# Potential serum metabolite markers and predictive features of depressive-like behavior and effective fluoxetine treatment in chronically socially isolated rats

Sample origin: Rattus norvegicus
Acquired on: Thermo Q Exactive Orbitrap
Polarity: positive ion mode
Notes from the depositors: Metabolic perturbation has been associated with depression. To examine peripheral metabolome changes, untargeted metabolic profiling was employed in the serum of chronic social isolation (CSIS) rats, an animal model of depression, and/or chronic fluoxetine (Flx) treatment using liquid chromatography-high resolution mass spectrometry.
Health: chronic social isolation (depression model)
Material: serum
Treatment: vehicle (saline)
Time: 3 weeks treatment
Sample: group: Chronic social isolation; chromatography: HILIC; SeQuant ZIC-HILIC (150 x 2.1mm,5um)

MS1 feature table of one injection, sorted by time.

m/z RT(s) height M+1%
130.159 1503 5.3e5 -
90.055 1503 4.0e5 -
130.086 1503 3.3e5 -
114.066 1503 3.2e5 -
114.091 1503 2.7e5 -
104.070 1503 2.2e5 -
137.998 1503 7.4e4 -
83.052 1503 5.9e4 -
105.042 1513 8.5e5 -
64.016 1516 8.7e5 -
123.091 1516 2.1e4 -
60.045 1519 3.1e5 -
118.086 1523 1.1e6 -
84.057 1523 5.2e5 -
141.113 1523 2.6e5 -
83.068 1523 6.9e4 -
83.040 1523 4.8e4 -
83.072 1523 4.7e4 -
100.079 1523 2.6e4 -
151.031 1523 2.3e4 -
88.076 1533 1.0e6 -
74.060 1536 3.6e5 5
60.045 1536 2.6e5 -
141.113 1536 2.6e5 -
72.081 1536 2.1e5 -
83.079 1536 2.6e4 -
105.042 1539 8.6e5 -
90.055 1539 4.1e5 -
83.052 1539 7.7e4 -
250.177 1539 5.3e4 -
83.081 1546 4.3e4 -
69.045 1549 8.9e4 -
74.096 1552 1.7e6 -
132.987 1556 2.2e4 -
132.102 1559 6.1e5 -
90.055 1559 3.7e5 -
118.086 1562 9.9e5 -
116.070 1562 4.3e5 -
88.039 1562 3.2e5 -
121.072 1566 2.2e4 -
105.042 1569 8.0e5 -
84.057 1569 5.1e5 -
125.015 1569 4.2e5 -
118.086 1576 1.1e6 -
83.052 1576 7.4e4 -
81.047 1576 5.0e4 -
96.057 1576 2.7e4 -
74.096 1579 1.6e6 -
88.039 1579 3.5e5 -
130.086 1579 3.2e5 -
67.042 1579 1.9e5 8
64.016 1582 6.9e5 -
238.082 1582 2.3e4 -
141.113 1585 2.3e5 -
82.053 1589 4.1e4 -
133.063 1589 2.5e4 -
83.080 1592 5.9e4 -
83.053 1595 8.1e4 -
100.079 1599 2.2e4 -
125.015 1602 2.5e5 -
60.056 1602 2.0e5 -
240.101 1602 2.4e4 -
64.016 1605 7.0e5 -
105.042 1605 6.5e5 -
90.055 1605 4.1e5 -
83.040 1605 5.3e4 -
133.063 1605 2.6e4 -
116.070 1609 4.3e5 -
81.043 1609 4.9e4 -
118.086 1615 1.0e6 -
83.080 1619 5.5e4 -
192.944 1622 2.3e4 -
64.016 1625 5.8e5 -
132.102 1632 6.9e5 -
64.016 1632 5.5e5 -
66.034 1632 1.2e5 -
90.055 1635 4.2e5 -
61.040 1638 1.2e6 -
82.048 1638 3.5e5 -
108.068 1638 3.5e5 -
83.054 1638 7.0e4 -
165.925 1638 2.7e4 -
118.086 1642 1.1e6 -
123.085 1642 9.5e5 -
130.159 1642 2.9e5 -
106.052 1642 5.8e4 -
60.045 1645 4.8e5 -
83.068 1645 9.1e4 -
100.078 1645 2.3e4 -
133.063 1648 3.7e4 -
100.079 1648 3.1e4 -
130.086 1652 3.6e5 -
67.042 1652 2.2e5 -
81.042 1652 6.9e4 -
83.080 1652 6.6e4 -
93.045 1655 3.6e4 -
96.057 1655 2.9e4 -
138.066 1658 2.1e4 -
61.040 1662 1.4e6 -
88.039 1662 4.9e5 5
130.086 1662 4.1e5 -
80.050 1668 5.8e4 -
228.007 1668 2.3e4 -
105.953 1672 2.3e4 -
83.077 1682 3.8e4 -
83.081 1685 7.0e4 -
213.982 1692 8.6e4 -
191.962 1692 2.7e4 -
74.096 1695 5.8e5 -
83.052 1695 9.9e4 -
100.079 1695 5.8e4 -
114.055 1695 5.2e4 -
141.102 1695 4.0e4 -
101.073 1695 3.8e4 -
84.057 1699 8.0e5 -
108.068 1699 3.8e5 -
105.110 1699 2.3e5 -
83.068 1699 1.0e5 -
367.339 1699 9.3e4 -
80.050 1699 7.5e4 -
87.100 1699 3.8e4 -
215.979 1699 2.9e4 -
230.915 1699 2.8e4 -
414.335 1699 2.8e4 -
369.354 1699 2.7e4 -
241.001 1699 2.3e4 -
132.102 1702 8.1e5 -
84.081 1702 6.4e5 -
83.050 1702 6.8e4 -
83.072 1702 4.2e4 -
782.565 1702 3.2e4 -
110.522 1702 2.7e4 -
786.597 1702 2.5e4 -
130.533 1702 2.3e4 -
100.079 1705 5.0e4 -
85.039 1705 2.5e4 -
100.072 1709 5.0e4 -
810.596 1709 4.1e4 -
131.533 1709 3.0e4 -
232.988 1709 2.8e4 -
110.020 1716 2.5e5 -
758.565 1716 3.8e4 52
283.262 1716 2.2e4 -
130.086 1719 4.1e5 -
106.052 1719 5.4e4 -
199.975 1719 2.4e4 -
105.044 1719 2.3e4 -
118.086 1722 1.2e6 -
83.058 1722 8.2e5 -
116.070 1722 6.7e5 -
64.016 1722 3.2e5 -
62.043 1722 3.8e4 -
811.600 1722 2.2e4 -
84.081 1726 6.7e5 -
88.039 1726 6.1e5 -
172.956 1726 6.0e4 -
92.037 1726 3.1e4 -
84.057 1733 8.5e5 -
83.067 1733 1.0e5 -
61.048 1733 4.5e4 -
62.037 1733 2.2e4 -
83.074 1736 3.8e4 -
83.068 1743 1.0e5 -
60.045 1746 1.3e6 -
84.057 1746 8.8e5 6
102.066 1746 3.8e5 5
83.052 1750 1.6e5 -
145.049 1750 1.3e5 -
83.074 1750 3.7e4 -
130.050 1750 2.4e4 -
83.081 1753 7.3e4 -
88.039 1756 5.9e5 -
83.069 1756 1.4e5 -
124.089 1756 3.6e4 -
83.076 1756 3.4e4 -
101.071 1760 1.5e5 -
127.039 1760 4.8e4 -
83.063 1763 7.6e5 -
83.055 1763 1.3e5 -
342.336 1766 5.3e5 26
366.336 1766 2.7e5 -
370.367 1766 2.6e5 31
390.336 1766 2.1e5 33
368.351 1766 1.4e5 -
118.122 1766 9.2e4 -
382.330 1773 2.4e4 -
123.941 1780 2.3e4 -
74.096 1783 4.2e5 -
83.052 1783 1.0e5 -
81.047 1783 4.9e4 -
76.039 1783 4.8e4 -
81.042 1794 4.9e4 -
61.040 1797 1.2e6 -
60.045 1797 4.9e5 -
146.980 1797 4.0e5 -
165.925 1797 2.2e4 -
116.070 1800 6.9e5 -
74.096 1800 3.8e5 -
124.089 1821 2.6e4 -
104.107 1824 1.2e6 -
